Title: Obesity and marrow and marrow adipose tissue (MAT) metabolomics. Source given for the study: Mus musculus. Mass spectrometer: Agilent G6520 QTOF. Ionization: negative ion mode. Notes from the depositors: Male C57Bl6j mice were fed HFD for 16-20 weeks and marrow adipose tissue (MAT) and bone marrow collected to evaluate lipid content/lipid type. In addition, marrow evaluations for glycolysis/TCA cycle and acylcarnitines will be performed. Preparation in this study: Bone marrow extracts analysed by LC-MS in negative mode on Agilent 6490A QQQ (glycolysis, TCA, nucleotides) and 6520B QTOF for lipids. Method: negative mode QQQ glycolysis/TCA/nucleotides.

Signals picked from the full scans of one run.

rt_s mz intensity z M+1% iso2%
514 329.095 7.9e2 - - -
516 180.998 1.1e3 - - -
516 234.999 9.5e2 - - -
517 188.943 1.3e3 - - -
517 230.919 8.3e2 - - -
517 290.963 8.1e2 - - -
520 198.956 9.9e2 - - -
520 444.976 7.8e2 - - -
523 233.043 1.5e3 - - -
523 182.922 1.0e3 - - -
525 240.883 1.8e3 - - -
525 347.090 7.7e2 - - -
526 362.818 9.3e2 - - -
527 310.906 1.2e3 - - -
527 252.835 1.1e3 - - -
527 306.855 8.3e2 - - -
528 364.814 8.9e2 - - -
529 250.036 7.9e2 - - -
530 265.030 7.8e2 - - -
530 420.779 7.7e2 - - -
531 269.250 8.0e2 - - -
532 233.045 1.5e3 - - -
532 230.988 1.3e3 - - -
532 404.807 8.6e2 - - -
533 297.031 8.2e2 - - -
534 281.252 9.6e2 - - -
534 296.845 9.4e2 - - -
534 235.000 8.6e2 - - -
534 134.970 7.9e2 - - -
535 318.805 8.3e2 - - -
535 195.906 8.2e2 - - -
537 326.761 1.1e3 - - -
538 208.847 8.2e2 - - -
539 233.042 1.3e3 - - -
539 252.833 1.2e3 - - -
540 152.938 1.3e3 - - -
541 176.984 2.1e3 - - -
541 164.978 9.4e2 - - -
541 119.021 9.3e2 - - -
541 414.763 8.4e2 - - -
543 198.960 9.4e2 - - -
544 154.881 1.3e3 - - -
544 198.956 1.1e3 - - -
545 250.984 1.0e3 - - -
547 270.798 2.0e3 - - -
547 258.923 1.8e3 1 21 -
547 281.250 1.2e3 - - -
547 193.050 1.2e3 - - -
548 272.798 8.5e2 - - -
549 177.040 9.6e2 - - -
550 270.800 2.3e3 - - -
552 248.839 1.8e3 - - -
552 538.961 1.2e3 - - -
552 210.844 9.6e2 - - -
552 430.976 9.5e2 - - -
552 268.903 8.9e2 - - -
552 444.673 7.7e2 - - -
554 119.024 9.9e2 - - -
555 209.067 9.4e2 - - -
556 266.806 2.4e3 - - -
557 316.065 9.2e2 - - -
558 250.836 2.4e3 - - -
559 314.812 1.3e3 - - -
559 250.981 8.2e2 - - -
563 330.972 8.4e2 - - -
564 362.818 9.7e2 - - -
564 275.106 7.7e2 - - -
565 200.890 2.4e3 - - -
566 306.854 9.3e2 - - -
566 346.865 8.9e2 - - -
567 238.886 2.1e3 - - -
568 132.920 1.6e3 - - -
568 298.844 9.7e2 - - -
568 164.978 8.7e2 - - -
573 420.775 7.9e2 - - -
576 304.858 1.4e3 - - -
578 298.841 1.0e3 - - -
578 198.958 1.0e3 - - -
578 209.937 9.3e2 - - -
579 246.899 1.6e3 - - -
579 364.812 1.0e3 - - -
579 134.972 8.7e2 - - -
580 316.809 1.5e3 - - -
582 177.040 1.1e3 - - -
582 422.774 9.4e2 - - -
582 330.978 8.5e2 - - -
583 296.845 1.2e3 - - -
583 171.139 1.1e3 - - -
584 188.941 1.8e3 - - -
584 297.082 1.5e3 - - -
585 232.999 2.3e3 - - -
586 280.986 8.1e2 - - -
587 260.847 1.4e3 - - -
587 241.218 1.3e3 - - -
590 316.809 1.2e3 - - -
590 119.023 8.7e2 - - -
591 180.928 1.6e3 - - -
591 181.000 1.1e3 - - -
593 227.203 1.3e3 - - -
593 118.971 8.8e2 - - -
593 403.000 8.0e2 - - -
594 195.048 9.8e2 - - -
594 346.869 8.3e2 - - -
595 136.893 2.5e3 - - -
595 371.120 1.1e3 - - -
596 193.053 1.1e3 - - -
596 177.041 1.0e3 - - -
598 234.999 9.6e2 - - -
598 341.035 9.4e2 - - -
598 296.845 9.2e2 - - -
598 280.983 7.9e2 - - -
600 119.019 1.2e3 - - -
600 257.928 9.4e2 - - -
602 233.043 1.4e3 - - -
602 331.099 8.9e2 - - -
602 486.259 8.5e2 - - -
603 260.848 1.2e3 - - -
604 180.997 1.1e3 - - -
604 259.925 7.9e2 - - -
606 297.028 8.2e2 - - -
607 356.997 7.8e2 - - -
608 329.095 1.2e3 - - -
610 326.022 9.5e2 - - -
610 396.865 7.7e2 - - -
611 268.903 1.2e3 - - -
611 195.906 8.5e2 - - -
613 248.046 1.5e3 - - -
613 380.977 1.1e3 - - -
613 280.988 8.2e2 - - -
614 330.974 9.2e2 - - -
615 347.091 1.0e3 - - -
615 389.118 8.8e2 - - -
617 198.953 1.1e3 - - -
617 119.023 1.0e3 - - -
617 180.927 9.5e2 - - -
617 280.984 7.9e2 - - -
618 230.987 1.1e3 - - -
619 329.096 1.0e3 - - -
620 266.805 1.5e3 - - -
624 173.958 1.4e3 - - -
627 503.273 9.8e2 - - -
627 515.285 7.8e2 - - -
628 193.051 1.1e3 - - -
629 275.108 9.9e2 - - -
630 285.102 1.2e3 - - -
630 250.032 9.0e2 - - -
631 253.018 9.9e2 - - -
632 326.023 8.5e2 - - -
633 347.091 1.1e3 - - -
633 389.123 9.8e2 - - -
634 272.885 1.3e3 - - -
634 119.022 8.7e2 - - -
635 503.277 7.7e2 - - -
636 347.095 9.0e2 - - -
637 177.037 8.5e2 - - -
638 470.255 9.6e2 - - -
639 513.296 7.9e2 - - -
640 472.248 1.0e3 - - -
640 314.908 7.8e2 - - -
642 297.032 8.6e2 - - -
642 155.867 7.8e2 - - -
643 233.042 1.2e3 - - -
643 330.979 9.1e2 - - -
643 330.921 8.3e2 - - -
643 132.869 7.7e2 - - -
644 388.137 9.3e2 - - -
644 529.288 8.0e2 - - -
645 256.238 1.4e3 - - -
645 280.071 1.3e3 - - -
645 173.957 1.1e3 - - -
645 290.906 1.1e3 - - -
646 227.203 1.3e3 - - -
646 370.866 8.0e2 - - -
648 284.269 1.5e3 - - -
648 135.895 8.5e2 - - -
649 250.838 9.7e2 - - -
649 489.275 9.6e2 - - -
649 311.908 8.5e2 - - -
650 331.101 1.0e3 - - -
651 285.102 1.1e3 - - -
651 230.986 8.6e2 - - -
651 501.264 8.2e2 - - -
652 503.274 9.7e2 - - -
653 529.288 1.0e3 - - -
653 326.025 8.8e2 - - -
654 195.042 8.0e2 - - -
656 212.931 9.7e2 - - -
656 119.026 7.8e2 - - -
657 195.039 9.7e2 - - -
657 515.288 8.7e2 - - -
657 348.873 7.7e2 - - -
658 261.060 1.4e3 - - -
658 341.033 1.3e3 - - -
659 290.910 1.2e3 - - -
659 289.910 1.2e3 - - -
659 208.074 9.1e2 - - -
659 501.268 8.9e2 - - -
659 270.903 8.4e2 - - -
660 346.878 1.1e3 - - -
660 330.975 8.9e2 - - -
